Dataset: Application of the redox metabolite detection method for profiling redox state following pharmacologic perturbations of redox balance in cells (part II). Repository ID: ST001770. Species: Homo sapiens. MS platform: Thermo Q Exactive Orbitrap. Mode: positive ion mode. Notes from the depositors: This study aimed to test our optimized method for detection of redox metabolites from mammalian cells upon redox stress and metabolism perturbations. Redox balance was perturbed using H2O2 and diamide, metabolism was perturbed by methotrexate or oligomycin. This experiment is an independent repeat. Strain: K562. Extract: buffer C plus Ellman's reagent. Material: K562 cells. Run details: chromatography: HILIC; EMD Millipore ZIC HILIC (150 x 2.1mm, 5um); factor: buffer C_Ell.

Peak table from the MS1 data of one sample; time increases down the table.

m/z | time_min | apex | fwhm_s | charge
365.105 | 10.38 | 3.1e5 | 15 | -
492.008 | 10.38 | 2.5e5 | 24 | -
157.074 | 10.38 | 1.4e5 | 17 | -
664.116 | 10.38 | 1.3e5 | 26 | -
172.152 | 10.38 | 1.1e5 | 35 | -
250.093 | 10.38 | 1.0e5 | 20 | -
450.018 | 10.38 | 1.0e5 | 30 | -
513.976 | 10.38 | 1.0e5 | 15 | -
277.046 | 10.38 | 8.3e4 | 11 | -
82.014 | 10.38 | 8.0e4 | 17 | -
228.037 | 10.38 | 7.1e4 | 11 | -
409.183 | 10.38 | 6.2e4 | 20 | -
158.165 | 10.41 | 2.3e5 | 20 | -
231.026 | 10.41 | 2.2e5 | 13 | -
318.129 | 10.41 | 1.6e5 | 13 | -
342.139 | 10.41 | 1.2e5 | 15 | -
347.167 | 10.41 | 1.1e5 | 9 | -
730.237 | 10.41 | 1.0e5 | 13 | -
401.139 | 10.41 | 9.9e4 | 13 | -
284.994 | 10.41 | 8.5e4 | 9 | -
400.243 | 10.41 | 6.3e4 | 26 | -
263.013 | 10.45 | 9.8e5 | 11 | -
232.140 | 10.45 | 4.3e5 | 11 | -
235.092 | 10.45 | 3.9e5 | 15 | -
184.082 | 10.45 | 3.8e5 | 28 | -
165.088 | 10.45 | 3.8e5 | 20 | -
234.077 | 10.45 | 3.3e5 | 15 | -
349.054 | 10.45 | 2.4e5 | 13 | -
255.008 | 10.45 | 1.8e5 | 13 | -
129.138 | 10.45 | 1.8e5 | 9 | -
293.084 | 10.45 | 1.5e5 | 11 | -
265.009 | 10.45 | 1.4e5 | 9 | -
265.096 | 10.45 | 1.2e5 | 13 | -
174.998 | 10.45 | 1.1e5 | 9 | -
175.119 | 10.45 | 1.1e5 | 13 | -
297.084 | 10.45 | 1.1e5 | 9 | -
332.330 | 10.45 | 9.0e4 | 39 | -
367.164 | 10.45 | 8.8e4 | 9 | -
137.046 | 10.45 | 8.1e4 | 9 | -
245.038 | 10.45 | 7.1e4 | 9 | -
118.079 | 10.45 | 6.6e4 | 11 | -
151.112 | 10.45 | 6.1e4 | 26 | -
349.135 | 10.45 | 5.0e4 | 9 | -
144.982 | 10.48 | 3.5e5 | 161 | -
187.071 | 10.48 | 2.1e5 | 13 | -
241.048 | 10.48 | 1.8e5 | 13 | -
164.008 | 10.48 | 1.3e5 | 13 | -
318.201 | 10.48 | 1.2e5 | 11 | -
436.074 | 10.48 | 1.1e5 | 9 | -
274.990 | 10.48 | 9.5e4 | 13 | -
233.042 | 10.48 | 8.1e4 | 11 | -
261.119 | 10.48 | 7.9e4 | 9 | -
775.320 | 10.48 | 6.9e4 | 17 | -
208.045 | 10.48 | 6.2e4 | 11 | -
190.107 | 10.52 | 4.4e5 | 163 | -
142.026 | 10.52 | 3.0e5 | 15 | -
276.155 | 10.52 | 2.6e5 | 11 | -
231.011 | 10.52 | 2.1e5 | 11 | -
233.026 | 10.52 | 1.6e5 | 15 | -
287.052 | 10.52 | 1.5e5 | 11 | -
122.096 | 10.52 | 1.3e5 | 161 | -
258.662 | 10.52 | 1.1e5 | 22 | -
428.275 | 10.52 | 1.1e5 | 22 | -
431.384 | 10.52 | 9.8e4 | 26 | -
139.050 | 10.52 | 9.7e4 | 35 | -
372.065 | 10.52 | 7.8e4 | 22 | -
374.062 | 10.52 | 7.6e4 | 17 | -
205.086 | 10.52 | 7.2e4 | 26 | -
358.233 | 10.52 | 7.2e4 | 9 | -
128.070 | 10.52 | 6.1e4 | 22 | -
227.175 | 10.52 | 5.7e4 | 9 | -
262.103 | 10.56 | 4.9e5 | 33 | -
253.008 | 10.56 | 4.4e5 | 20 | -
262.906 | 10.56 | 2.2e5 | 15 | -
276.084 | 10.56 | 2.1e5 | 9 | -
254.086 | 10.56 | 1.2e5 | 9 | -
184.007 | 10.56 | 1.2e5 | 35 | -
327.044 | 10.56 | 6.9e4 | 9 | -
237.107 | 10.56 | 6.8e4 | 13 | -
250.188 | 10.56 | 5.1e4 | 9 | -
193.133 | 10.56 | 4.8e4 | 9 | -
338.076 | 10.59 | 6.2e5 | 13 | -
149.023 | 10.59 | 6.1e5 | 571 | -
142.948 | 10.59 | 5.9e5 | 15 | -
221.076 | 10.59 | 5.1e5 | 15 | -
144.065 | 10.59 | 3.8e5 | 17 | -
261.108 | 10.59 | 3.3e5 | 15 | -
243.097 | 10.59 | 2.7e5 | 15 | -
192.050 | 10.59 | 2.6e5 | 41 | -
436.865 | 10.59 | 2.4e5 | 13 | -
168.065 | 10.59 | 1.9e5 | 17 | -
97.028 | 10.59 | 1.8e5 | 17 | -
452.843 | 10.59 | 1.6e5 | 13 | -
314.074 | 10.59 | 1.6e5 | 13 | -
213.015 | 10.59 | 1.4e5 | 15 | -
230.042 | 10.59 | 1.4e5 | 17 | -
218.984 | 10.59 | 1.1e5 | 35 | -
332.884 | 10.59 | 1.1e5 | 13 | -
358.875 | 10.59 | 1.1e5 | 13 | -
203.006 | 10.59 | 1.1e5 | 32 | -
482.806 | 10.59 | 1.0e5 | 9 | -
391.284 | 10.59 | 1.0e5 | 185 | -
293.097 | 10.59 | 9.0e4 | 35 | -
139.098 | 10.59 | 8.3e4 | 30 | -
275.934 | 10.59 | 8.2e4 | 13 | -
550.820 | 10.59 | 7.9e4 | 9 | -
357.933 | 10.59 | 6.6e4 | 9 | -
290.123 | 10.59 | 5.6e4 | 9 | -
278.202 | 10.59 | 5.5e4 | 13 | -
177.113 | 10.59 | 5.2e4 | 13 | -
290.268 | 10.59 | 4.8e4 | 13 | -
138.055 | 10.63 | 7.3e5 | 15 | -
430.861 | 10.63 | 5.2e5 | 15 | -
460.824 | 10.63 | 4.7e5 | 11 | -
500.023 | 10.63 | 4.5e5 | 17 | -
176.961 | 10.63 | 4.0e5 | 17 | -
414.884 | 10.63 | 4.0e5 | 13 | -
482.996 | 10.63 | 3.8e5 | 17 | -
336.893 | 10.63 | 3.3e5 | 13 | -
475.095 | 10.63 | 2.2e5 | 19 | -
228.195 | 10.63 | 2.0e5 | 219 | -
433.886 | 10.63 | 2.0e5 | 11 | -
240.924 | 10.63 | 2.0e5 | 13 | -
212.032 | 10.63 | 2.0e5 | 15 | -
145.049 | 10.63 | 1.9e5 | 19 | -
256.927 | 10.63 | 1.8e5 | 15 | -
658.740 | 10.63 | 1.6e5 | 9 | -
174.040 | 10.63 | 1.6e5 | 43 | -
528.839 | 10.63 | 1.5e5 | 13 | -
700.917 | 10.63 | 1.2e5 | 11 | -
305.000 | 10.63 | 1.2e5 | 11 | -
120.966 | 10.63 | 1.1e5 | 9 | -
382.959 | 10.63 | 1.1e5 | 9 | -
187.079 | 10.63 | 9.6e4 | 13 | -
338.901 | 10.63 | 8.7e4 | 11 | -
480.936 | 10.63 | 7.8e4 | 9 | -
602.941 | 10.63 | 7.2e4 | 9 | -
337.115 | 10.63 | 6.9e4 | 9 | -
190.071 | 10.63 | 6.2e4 | 9 | -
194.066 | 10.63 | 5.1e4 | 11 | -
209.059 | 10.67 | 4.3e5 | 13 | -
218.124 | 10.67 | 3.1e5 | 15 | -
196.961 | 10.67 | 3.0e5 | 11 | -
288.084 | 10.67 | 2.5e5 | 11 | -
504.963 | 10.67 | 1.3e5 | 11 | -
260.052 | 10.67 | 1.3e5 | 15 | -
502.918 | 10.67 | 7.7e4 | 9 | -
136.931 | 10.67 | 6.2e4 | 13 | -
245.056 | 10.70 | 9.5e5 | 11 | -
357.055 | 10.70 | 2.7e5 | 13 | -
638.927 | 10.70 | 1.9e5 | 9 | -
376.971 | 10.70 | 8.6e4 | 9 | -
100.076 | 10.70 | 6.9e4 | 17 | -
114.055 | 10.70 | 6.8e4 | 13 | -
192.032 | 10.70 | 5.4e4 | 13 | -
239.139 | 10.74 | 1.0e6 | 517 | -
248.087 | 10.74 | 6.9e5 | 17 | 1
338.341 | 10.74 | 6.0e5 | 254 | -
184.082 | 10.74 | 4.9e5 | 19 | -
184.065 | 10.74 | 4.4e5 | 19 | -
109.028 | 10.74 | 4.3e5 | 17 | -
306.094 | 10.74 | 4.0e5 | 22 | -
271.041 | 10.74 | 3.6e5 | 13 | -
170.058 | 10.74 | 3.0e5 | 41 | -
192.987 | 10.74 | 1.9e5 | 11 | -
134.027 | 10.74 | 1.7e5 | 13 | -
207.005 | 10.74 | 1.6e5 | 13 | -
294.054 | 10.74 | 1.6e5 | 159 | -
278.994 | 10.74 | 1.2e5 | 11 | -
203.183 | 10.74 | 1.1e5 | 33 | -
416.872 | 10.74 | 1.0e5 | 17 | -
290.145 | 10.74 | 1.0e5 | 13 | -
160.042 | 10.74 | 1.0e5 | 28 | -
421.335 | 10.74 | 1.0e5 | 30 | -
219.097 | 10.74 | 9.5e4 | 11 | -
278.063 | 10.74 | 9.4e4 | 13 | -
142.050 | 10.74 | 9.0e4 | 9 | -
86.096 | 10.74 | 8.7e4 | 19 | -
88.021 | 10.74 | 8.5e4 | 11 | -
476.097 | 10.74 | 7.3e4 | 9 | -
174.992 | 10.74 | 6.9e4 | 32 | -
401.063 | 10.74 | 6.6e4 | 9 | -
253.102 | 10.74 | 6.2e4 | 17 | -
529.986 | 10.77 | 1.2e6 | 9 | -
98.984 | 10.77 | 1.1e6 | 17 | -
181.071 | 10.77 | 6.3e5 | 11 | -
184.049 | 10.77 | 5.4e5 | 13 | -
171.005 | 10.77 | 3.5e5 | 13 | -
240.026 | 10.77 | 2.1e5 | 11 | -
233.113 | 10.77 | 2.1e5 | 11 | -
747.907 | 10.77 | 2.0e5 | 32 | -
667.121 | 10.77 | 1.4e5 | 13 | -
190.034 | 10.77 | 1.2e5 | 13 | -
163.060 | 10.77 | 1.0e5 | 9 | -
260.196 | 10.77 | 9.1e4 | 15 | -
224.072 | 10.77 | 8.6e4 | 9 | -
81.033 | 10.77 | 8.5e4 | 13 | -
244.079 | 10.81 | 6.9e5 | 13 | -
261.036 | 10.81 | 6.3e5 | 13 | -
120.065 | 10.81 | 5.4e5 | 22 | -
